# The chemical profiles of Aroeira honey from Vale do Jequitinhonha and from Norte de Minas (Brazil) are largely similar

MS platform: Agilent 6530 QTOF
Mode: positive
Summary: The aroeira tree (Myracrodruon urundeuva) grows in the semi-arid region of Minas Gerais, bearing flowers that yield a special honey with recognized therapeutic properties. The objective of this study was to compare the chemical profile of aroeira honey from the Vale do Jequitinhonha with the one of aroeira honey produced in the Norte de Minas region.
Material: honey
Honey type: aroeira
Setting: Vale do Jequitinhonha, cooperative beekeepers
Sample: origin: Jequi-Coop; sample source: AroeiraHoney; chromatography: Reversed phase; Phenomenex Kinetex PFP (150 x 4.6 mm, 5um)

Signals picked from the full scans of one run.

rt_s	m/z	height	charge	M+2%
593	125.095	1.3e3	-	-
594	307.115	4.4e3	-	-
594	145.101	1.8e3	-	-
594	134.893	1.4e3	-	-
594	271.091	1.4e3	-	-
594	247.065	1.3e3	-	-
594	308.115	1.3e3	-	-
594	158.153	1.1e3	-	-
594	355.195	1.1e3	-	-
595	149.096	4.4e3	-	-
595	131.085	4.0e3	-	-
595	349.099	2.1e3	-	-
595	391.284	1.9e3	-	-
595	210.117	1.9e3	-	-
595	151.036	1.7e3	-	-
595	153.055	1.0e3	-	-
595	499.143	4.5e3	1	-
595	427.121	3.7e3	1	-
595	191.107	3.3e3	-	-
595	142.123	2.4e3	-	-
595	167.107	1.7e3	-	-
595	163.113	1.4e3	-	-
595	149.061	1.4e3	-	-
595	165.090	1.3e3	-	-
595	119.085	1.2e3	-	-
595	201.123	1.2e3	-	-
595	137.095	1.1e3	-	-
595	489.192	1.1e3	-	-
596	304.175	3.9e3	-	-
596	165.054	2.2e3	-	-
596	121.101	1.9e3	-	-
596	348.107	1.6e3	-	-
596	183.101	1.4e3	-	-
596	123.080	1.3e3	-	-
596	548.203	1.1e3	-	-
596	192.109	1.1e3	-	-
596	135.044	4.5e3	-	-
596	123.098	2.5e3	-	-
596	465.193	1.4e3	-	-
596	170.117	1.1e3	-	-
596	271.087	1.1e3	-	-
596	304.115	1.1e3	-	-
597	125.060	1.3e3	-	-
597	211.087	1.2e3	-	-
597	217.105	1.2e3	-	-
597	400.233	4.5e3	-	-
597	360.107	3.4e3	-	-
597	265.024	1.4e3	-	-
597	349.183	1.1e3	-	-
597	361.104	1.0e3	-	-
598	118.919	2.9e3	-	-
598	262.107	1.0e3	-	-
598	315.139	2.4e3	-	-
599	263.122	1.5e3	-	-
599	297.240	1.4e3	-	-
599	293.128	1.3e3	-	-
599	159.068	4.7e3	-	-
599	307.144	4.3e3	-	-
599	109.101	3.7e3	-	-
599	158.097	2.1e3	-	-
599	160.075	1.4e3	-	-
599	261.124	1.3e3	-	-
599	110.072	1.2e3	-	-
599	215.082	1.1e3	-	-
600	330.133	3.0e3	-	-
600	381.145	2.8e3	-	-
600	309.124	2.0e3	-	-
600	186.149	1.9e3	-	-
600	266.139	1.5e3	-	-
600	170.096	1.4e3	-	-
600	335.101	1.4e3	-	-
600	220.133	1.5e3	-	-
600	161.059	1.3e3	-	-
600	132.101	1.2e3	-	-
600	323.112	1.1e3	-	-
601	308.147	1.5e3	-	-
602	123.100	2.5e3	-	-
602	393.109	1.1e3	-	-
602	358.157	1.3e3	-	-
602	289.123	1.0e3	-	-
603	382.148	1.2e3	-	-
603	347.084	2.7e3	-	-
603	365.117	1.5e3	-	-
603	388.130	1.3e3	-	-
604	179.070	4.5e3	1	-
604	151.074	1.8e3	-	-
604	123.080	1.5e3	-	-
604	211.091	1.2e3	-	-
604	217.104	1.1e3	-	-
604	207.031	1.0e3	-	-
604	209.114	3.8e3	-	-
604	155.034	2.4e3	-	-
604	363.199	2.4e3	-	-
604	387.160	1.5e3	-	-
604	273.127	1.1e3	-	-
604	292.152	1.1e3	-	-
604	145.177	1.0e3	-	-
605	367.129	3.0e3	1	-
605	247.028	1.5e3	-	-
605	147.042	1.1e3	-	-
605	355.173	4.3e3	-	-
605	357.151	2.4e3	-	-
605	255.109	2.3e3	-	-
605	151.111	2.1e3	-	-
605	413.069	1.6e3	-	-
605	231.077	1.4e3	-	-
605	189.044	1.1e3	-	-
606	132.044	2.7e3	-	-
606	206.081	2.5e3	-	-
606	148.075	2.4e3	-	-
606	333.149	1.9e3	-	-
606	533.221	1.4e3	-	-
606	343.129	1.4e3	-	-
606	259.151	1.3e3	-	-
606	194.081	4.4e3	-	-
606	383.098	3.6e3	1	-
606	150.091	2.5e3	-	-
606	362.195	2.0e3	-	-
606	133.064	1.9e3	-	-
606	245.114	1.8e3	-	-
606	231.074	1.7e3	-	-
606	315.154	1.6e3	-	-
606	150.126	1.3e3	-	-
606	161.096	1.2e3	-	-
606	176.072	1.2e3	-	-
606	145.048	1.1e3	-	-
607	300.123	3.4e3	-	-
607	127.038	3.1e3	-	-
607	254.117	2.1e3	-	-
607	163.113	1.7e3	-	-
607	116.931	1.3e3	-	-
607	229.095	1.3e3	-	-
607	239.126	1.2e3	-	-
607	368.079	1.2e3	-	-
607	144.101	1.1e3	-	-
607	109.029	1.6e3	-	-
607	215.124	1.5e3	-	-
607	223.133	1.4e3	-	-
607	167.067	1.4e3	-	-
607	324.111	1.1e3	-	-
607	237.105	1.1e3	-	-
608	476.306	2.3e3	-	-
608	349.101	2.2e3	-	-
608	205.122	2.2e3	-	-
608	333.185	2.0e3	-	-
608	360.166	1.7e3	-	-
608	136.075	1.6e3	-	-
608	317.155	1.6e3	-	-
608	548.204	1.3e3	-	-
608	485.189	1.1e3	-	-
608	328.149	1.0e3	-	-
608	459.279	1.8e3	1	-
608	314.131	1.7e3	-	-
608	162.091	1.6e3	-	-
608	283.105	1.5e3	-	-
608	267.114	1.4e3	-	-
609	343.135	1.9e3	-	-
609	180.103	1.2e3	-	-
609	441.297	1.2e3	-	-
609	227.111	2.7e3	-	-
609	241.944	2.2e3	-	-
609	261.123	1.4e3	-	-
609	180.100	1.3e3	-	-
609	103.055	1.3e3	-	-
609	110.067	1.3e3	-	-
609	257.131	1.1e3	-	-
610	331.134	2.1e3	-	-
610	441.801	1.3e3	-	-
610	127.072	1.1e3	-	-
610	455.180	3.7e3	1	-
610	211.028	2.8e3	-	-
610	309.159	2.3e3	-	-
610	453.172	2.1e3	-	-
610	171.091	1.8e3	-	-
610	159.011	1.6e3	-	-
610	111.088	1.3e3	-	-
610	301.193	1.2e3	-	-
611	200.107	3.0e3	-	-
611	195.052	1.7e3	-	-
611	255.061	1.3e3	-	-
611	193.017	1.3e3	-	-
611	205.017	1.1e3	-	-
611	233.078	2.5e3	-	-
611	134.060	2.1e3	-	-
611	137.060	2.0e3	-	-
611	129.068	1.9e3	-	-
611	209.153	1.9e3	-	-
611	495.241	1.4e3	-	-
612	409.181	1.6e3	1	-
612	261.128	1.2e3	-	-
612	387.142	1.2e3	-	-
612	213.071	1.2e3	-	-
612	521.276	1.0e3	-	-
612	249.146	2.1e3	-	-
612	230.175	1.3e3	-	-
613	181.085	1.7e3	-	-
613	147.079	1.5e3	-	-
613	350.103	1.2e3	-	-
613	273.093	1.1e3	-	-
614	549.214	2.4e3	1	-
